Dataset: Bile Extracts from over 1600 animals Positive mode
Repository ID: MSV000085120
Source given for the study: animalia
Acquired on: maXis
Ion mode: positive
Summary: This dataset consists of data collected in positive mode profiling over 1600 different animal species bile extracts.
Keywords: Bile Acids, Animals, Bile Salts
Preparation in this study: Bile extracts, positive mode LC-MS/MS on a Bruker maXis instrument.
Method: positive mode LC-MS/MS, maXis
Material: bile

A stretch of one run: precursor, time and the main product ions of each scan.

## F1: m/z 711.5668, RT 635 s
m/z (Th): 317.1432, 317.2052, 318.1521, 318.2075, 319.2039, 373.9992, 433.3147, 506.1805, 643.5518, 709.5985, 711.5704
rel_int: 6, 100, 4, 24, 5, 3, 9, 3, 5, 6, 36

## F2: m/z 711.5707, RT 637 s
m/z (Th): 109.0612, 119.0884, 147.1128, 176.0647, 177.0436, 184.0785, 218.9088, 226.9603, 249.1510, 261.2643, 298.7355, 304.0350, 317.2078, 318.2124, 319.2169, 433.3146, 709.5914, 711.5712
rel_int: 4, 4, 4, 4, 4, 4, 4, 5, 4, 4, 4, 4, 100, 15, 4, 7, 4, 44

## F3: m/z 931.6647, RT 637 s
m/z (Th): 158.9338, 158.9619, 163.0227, 216.9161, 226.9541, 227.9563, 270.9802, 327.2245, 396.2775, 456.9319, 792.6378, 863.5314, 863.6736, 864.5427, 864.6440, 864.6802, 865.6876, 929.7811
rel_int: 6, 27, 5, 4, 31, 4, 5, 6, 5, 4, 4, 9, 100, 8, 28, 36, 11, 4

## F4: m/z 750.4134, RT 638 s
m/z (Th): 617.5403, 693.3153, 694.3409, 709.3810, 710.2601, 710.2996, 710.3858, 711.2513, 711.3798, 712.2803, 712.3785, 747.6068, 748.5866
rel_int: 5, 3, 4, 100, 6, 7, 53, 6, 62, 4, 29, 3, 3

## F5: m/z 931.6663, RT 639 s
m/z (Th): 149.1602, 158.9625, 226.9516, 863.4159, 863.4867, 863.5537, 863.6734, 864.5395, 864.6812, 865.6800, 866.7051, 929.7629
rel_int: 5, 20, 34, 6, 6, 12, 100, 7, 51, 19, 5, 5

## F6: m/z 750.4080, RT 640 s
m/z (Th): 709.3787, 710.3821, 711.3821, 712.3881
rel_int: 100, 47, 51, 15

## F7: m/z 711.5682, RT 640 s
m/z (Th): 111.1205, 147.1125, 289.1793, 303.1796, 306.9428, 317.2078, 318.2100, 319.2124, 693.3460, 708.5640, 709.0821, 709.3553, 709.3925, 711.5671
rel_int: 5, 4, 4, 4, 4, 100, 15, 7, 5, 5, 4, 8, 11, 56

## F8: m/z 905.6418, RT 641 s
m/z (Th): 158.9681, 226.9561, 243.2179, 294.9385, 301.2087, 362.9271, 430.9091, 441.2767, 603.5356, 837.2262, 837.3995, 837.6634, 838.4894, 838.6633, 839.5930, 839.6746, 840.6642
rel_int: 4, 10, 3, 3, 8, 4, 3, 4, 4, 3, 4, 100, 4, 49, 8, 13, 11

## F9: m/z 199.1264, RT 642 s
m/z (Th): 153.0434, 154.0473, 154.0854, 154.1564, 169.0414, 169.0760, 170.0828, 171.0595, 181.1154, 182.1151, 183.1067
rel_int: 10, 5, 4, 4, 6, 23, 5, 4, 100, 23, 5

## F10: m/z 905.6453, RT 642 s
m/z (Th): 226.9548, 430.9004, 837.6587, 838.4793, 838.6631, 839.5531, 839.6298, 839.6802
rel_int: 10, 4, 100, 3, 60, 4, 10, 15

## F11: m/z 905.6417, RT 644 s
m/z (Th): 158.9610, 226.9489, 441.2813, 837.6533, 838.4506, 838.6548, 839.5564, 839.6625
rel_int: 5, 6, 6, 100, 4, 70, 5, 18

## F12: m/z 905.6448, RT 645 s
m/z (Th): 226.9481, 301.2015, 837.4351, 837.6548, 838.6585, 839.6566, 840.6458, 840.6796
rel_int: 6, 4, 4, 100, 75, 17, 5, 5

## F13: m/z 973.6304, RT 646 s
m/z (Th): 133.0542, 226.9567, 294.9070, 362.9195, 430.9074, 603.5179, 837.3843, 837.4366, 837.6611, 838.4124, 838.4681, 838.6607, 839.4923, 839.6022, 839.6750, 907.7495, 908.7689
rel_int: 4, 18, 7, 6, 5, 5, 6, 5, 100, 5, 7, 53, 5, 9, 18, 18, 14

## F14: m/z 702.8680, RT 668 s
m/z (Th): 96.0815, 158.9257, 158.9656, 226.9515, 227.9470, 294.9398, 295.1843, 298.0049, 301.2105, 319.1861, 319.2284, 320.2221, 362.8978, 362.9315, 634.4487
rel_int: 3, 4, 22, 100, 3, 5, 3, 3, 4, 4, 12, 6, 5, 9, 3

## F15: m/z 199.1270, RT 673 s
m/z (Th): 121.0184, 123.0404, 139.0645, 148.9720, 152.0713, 153.0527, 153.0837, 154.0579, 155.0233, 169.0732, 181.0539, 181.1127, 182.1226, 183.1113
rel_int: 6, 9, 6, 8, 7, 14, 6, 8, 6, 21, 8, 100, 16, 6

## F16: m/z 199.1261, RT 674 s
m/z (Th): 97.0763, 123.0393, 139.0323, 153.0542, 169.0383, 169.0787, 170.0811, 181.1151, 182.1105
rel_int: 4, 9, 5, 6, 7, 23, 5, 100, 12

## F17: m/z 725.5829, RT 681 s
m/z (Th): 135.0099, 217.0759, 226.9524, 243.2041, 317.1294, 317.2087, 318.1426, 318.2059, 333.1978, 353.2340, 397.3119, 685.4161, 685.4440, 686.4117, 686.4691, 687.4479, 722.4412, 722.5941
rel_int: 4, 4, 7, 4, 5, 100, 8, 18, 4, 3, 4, 10, 13, 6, 5, 4, 3, 5

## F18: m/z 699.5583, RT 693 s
m/z (Th): 111.1106, 142.1603, 158.9256, 158.9622, 176.0672, 218.8991, 226.8999, 226.9498, 288.9543, 294.9388, 317.1595, 317.2063, 318.2134, 319.2202, 320.1384, 320.2248, 362.9298, 699.5666
rel_int: 4, 4, 5, 26, 7, 5, 8, 100, 4, 6, 12, 88, 17, 49, 4, 17, 12, 32

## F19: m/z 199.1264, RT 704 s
m/z (Th): 96.0802, 123.0355, 153.0292, 153.0504, 153.0883, 154.0738, 156.1720, 169.0721, 170.0691, 170.0902, 181.0361, 181.1131, 182.1120, 183.0866
rel_int: 6, 5, 7, 11, 5, 5, 5, 10, 7, 6, 5, 100, 34, 6

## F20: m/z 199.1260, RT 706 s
m/z (Th): 146.0621, 153.0506, 155.0283, 169.0761, 171.0672, 181.0847, 181.1142, 182.0981, 182.1201
rel_int: 4, 10, 4, 17, 4, 13, 100, 8, 5

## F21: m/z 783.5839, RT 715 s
m/z (Th): 200.9486, 226.9500, 301.1709, 301.2094, 310.9955, 317.2068, 319.2229, 320.2367, 585.4193, 713.5993, 715.5999, 716.4265, 716.4577, 716.5919, 717.6039
rel_int: 6, 19, 5, 19, 6, 4, 82, 18, 4, 8, 100, 5, 5, 54, 26

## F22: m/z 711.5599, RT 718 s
m/z (Th): 158.9657, 218.9034, 226.9557, 301.1989, 317.2012, 318.1737, 318.2111, 319.1828, 319.2230, 508.9839, 711.5671
rel_int: 4, 4, 4, 5, 100, 7, 26, 4, 8, 4, 28

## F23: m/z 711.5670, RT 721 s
m/z (Th): 135.0044, 176.0662, 226.9505, 301.2139, 317.2071, 318.2084, 319.2171, 711.5665
rel_int: 4, 4, 7, 4, 100, 17, 11, 27

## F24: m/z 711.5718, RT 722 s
m/z (Th): 158.9649, 226.9508, 301.1867, 317.2071, 318.2157, 319.2206, 711.5646
rel_int: 8, 8, 5, 100, 24, 15, 37

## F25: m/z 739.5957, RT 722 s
m/z (Th): 109.0971, 121.0960, 134.9989, 158.9618, 175.1540, 176.0614, 226.9389, 270.9611, 317.1426, 317.2084, 318.2132, 319.2320, 329.2523, 385.3149, 737.5554, 737.6279, 739.5963
rel_int: 5, 5, 12, 17, 5, 9, 7, 6, 6, 100, 22, 12, 6, 6, 7, 5, 44

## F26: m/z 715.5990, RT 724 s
m/z (Th): 176.0596, 226.9448, 301.2101, 302.2090, 317.2084, 318.2094, 319.1554, 319.2209, 320.1706, 320.2282, 397.3538, 512.9872, 646.5384, 712.5599, 713.4945, 713.5473, 713.5981, 715.6020
rel_int: 4, 12, 23, 4, 44, 27, 5, 100, 6, 24, 5, 4, 3, 15, 5, 6, 9, 74

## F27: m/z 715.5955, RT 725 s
m/z (Th): 147.1153, 149.1300, 158.9566, 200.9521, 201.1668, 226.9485, 301.1503, 301.2081, 302.2152, 317.2063, 318.2132, 319.1178, 319.2216, 320.2208, 397.3856, 712.5634, 713.5745, 715.6006
rel_int: 5, 8, 5, 9, 5, 11, 9, 30, 7, 43, 25, 5, 100, 15, 6, 24, 10, 73

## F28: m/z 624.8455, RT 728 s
m/z (Th): 158.9661, 200.9549, 216.9242, 218.9222, 226.9515, 286.9043, 331.9611, 393.9713, 413.9730, 415.9726, 475.9790, 477.9717, 478.0036, 478.9918, 540.0020, 557.9971, 622.0269, 623.0207
rel_int: 26, 4, 31, 7, 40, 4, 4, 3, 6, 6, 4, 3, 6, 4, 13, 4, 100, 21

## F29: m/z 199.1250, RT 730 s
m/z (Th): 123.0378, 130.9645, 148.9521, 148.9782, 150.9756, 153.0456, 153.0857, 154.0479, 155.0249, 169.0436, 169.0814, 170.0807, 171.0147, 181.1147, 182.1158, 199.1268
rel_int: 8, 3, 3, 18, 6, 8, 5, 3, 3, 5, 33, 6, 4, 100, 15, 3

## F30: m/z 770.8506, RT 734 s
m/z (Th): 158.9623, 226.9505, 294.9383, 362.9236, 430.9120
rel_int: 15, 100, 6, 17, 9

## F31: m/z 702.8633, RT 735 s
m/z (Th): 158.9636, 226.9503, 227.9521, 294.9395, 362.9223, 430.9105
rel_int: 25, 100, 4, 4, 11, 6

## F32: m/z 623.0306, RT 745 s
m/z (Th): 204.9742, 247.9326, 287.9445, 289.9379, 331.9448, 351.9584, 393.9717, 413.9757, 415.9702, 455.9845, 457.9921, 475.9910, 477.9874, 478.9913, 540.0056, 541.0061, 558.0178, 623.0321
rel_int: 5, 6, 7, 6, 10, 10, 20, 17, 13, 21, 7, 18, 37, 6, 100, 12, 31, 76

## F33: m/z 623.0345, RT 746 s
m/z (Th): 287.9464, 289.9413, 329.9606, 331.9532, 351.9580, 393.9682, 395.9610, 413.9747, 415.9731, 455.9880, 457.9735, 475.9954, 477.9890, 478.9848, 540.0055, 541.0114, 558.0159, 623.0349
rel_int: 6, 9, 6, 12, 8, 25, 6, 22, 18, 24, 6, 24, 38, 7, 100, 15, 33, 90

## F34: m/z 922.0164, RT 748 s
m/z (Th): 252.9083, 280.9395, 301.1265, 302.1333, 304.8971, 306.8882, 381.7973, 465.1402, 476.8500, 743.9697, 747.5561, 790.0026, 808.0059, 922.0178
rel_int: 3, 3, 11, 6, 3, 3, 3, 3, 3, 4, 3, 3, 3, 100

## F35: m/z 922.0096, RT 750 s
m/z (Th): 226.9432, 272.8625, 298.9028, 301.0728, 301.1309, 302.1168, 302.1381, 365.0214, 608.7601, 622.0443, 670.5015, 742.4964, 787.5361, 922.0104
rel_int: 2, 3, 3, 2, 12, 2, 2, 3, 2, 5, 3, 2, 3, 100

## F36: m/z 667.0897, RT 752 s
m/z (Th): 477.9896, 540.0076, 622.0283, 623.0376, 624.0087
rel_int: 4, 10, 100, 14, 3

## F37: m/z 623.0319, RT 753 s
m/z (Th): 269.9363, 289.9420, 290.9311, 291.9426, 331.9514, 351.9575, 353.9515, 393.9686, 413.9744, 415.9727, 455.9890, 457.9790, 475.9948, 477.9876, 540.0045, 541.0071, 558.0145, 623.0328
rel_int: 5, 9, 5, 5, 11, 7, 7, 24, 16, 16, 22, 9, 23, 36, 100, 11, 30, 90

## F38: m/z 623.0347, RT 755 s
m/z (Th): 289.9450, 291.9384, 331.9509, 333.9512, 351.9619, 353.9541, 373.9655, 393.9703, 413.9767, 415.9703, 455.9865, 457.9858, 475.9940, 477.9886, 540.0046, 541.0049, 558.0146, 623.0322
rel_int: 7, 5, 13, 5, 9, 5, 5, 20, 13, 13, 20, 7, 20, 39, 100, 11, 32, 98

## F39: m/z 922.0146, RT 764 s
m/z (Th): 301.1334, 302.1334, 383.2596, 447.3660, 622.0440, 677.9683, 705.9972, 789.9706, 922.0123
rel_int: 12, 2, 1, 1, 3, 2, 1, 4, 100

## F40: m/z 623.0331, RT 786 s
m/z (Th): 289.9429, 290.9303, 291.9411, 331.9535, 351.9586, 352.9456, 373.9642, 393.9712, 413.9767, 415.9715, 455.9863, 457.9842, 475.9941, 477.9875, 540.0059, 541.0095, 558.0168, 623.0318
rel_int: 9, 5, 6, 12, 8, 5, 6, 24, 14, 13, 20, 6, 22, 37, 100, 11, 35, 87

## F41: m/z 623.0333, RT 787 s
m/z (Th): 269.9384, 289.9415, 291.9398, 331.9533, 333.9469, 351.9597, 393.9693, 413.9766, 415.9720, 455.9849, 457.9841, 475.9927, 477.9902, 478.9868, 540.0061, 541.0084, 558.0174, 623.0325
rel_int: 4, 7, 5, 14, 5, 8, 23, 15, 13, 19, 7, 24, 41, 5, 100, 11, 32, 95

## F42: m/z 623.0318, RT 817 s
m/z (Th): 269.9362, 287.9484, 289.9447, 331.9536, 351.9590, 353.9564, 393.9700, 413.9777, 415.9707, 455.9873, 457.9824, 475.9948, 477.9897, 478.9863, 540.0064, 541.0106, 558.0175, 623.0311
rel_int: 5, 5, 7, 13, 9, 6, 24, 14, 16, 19, 6, 26, 39, 6, 100, 13, 36, 93

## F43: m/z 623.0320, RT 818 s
m/z (Th): 287.9501, 289.9435, 290.9266, 291.9385, 331.9532, 351.9609, 393.9695, 413.9767, 415.9713, 455.9864, 457.9863, 475.9934, 477.9903, 478.9838, 540.0060, 541.0092, 558.0176, 623.0330
rel_int: 5, 8, 5, 5, 13, 8, 24, 17, 15, 21, 6, 23, 41, 5, 100, 11, 36, 96

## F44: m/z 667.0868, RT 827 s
m/z (Th): 477.9898, 540.0017, 541.0110, 558.0051, 621.8978, 622.0302, 623.0339
rel_int: 4, 11, 3, 3, 4, 100, 21

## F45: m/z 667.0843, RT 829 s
m/z (Th): 455.9876, 477.9773, 540.0042, 558.0063, 622.0304, 623.0287
rel_int: 3, 4, 11, 5, 100, 14

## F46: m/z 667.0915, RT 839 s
m/z (Th): 475.9879, 540.0076, 558.0176, 621.9391, 622.0266, 622.9876, 623.0369, 624.0452
rel_int: 3, 12, 4, 10, 100, 6, 14, 4
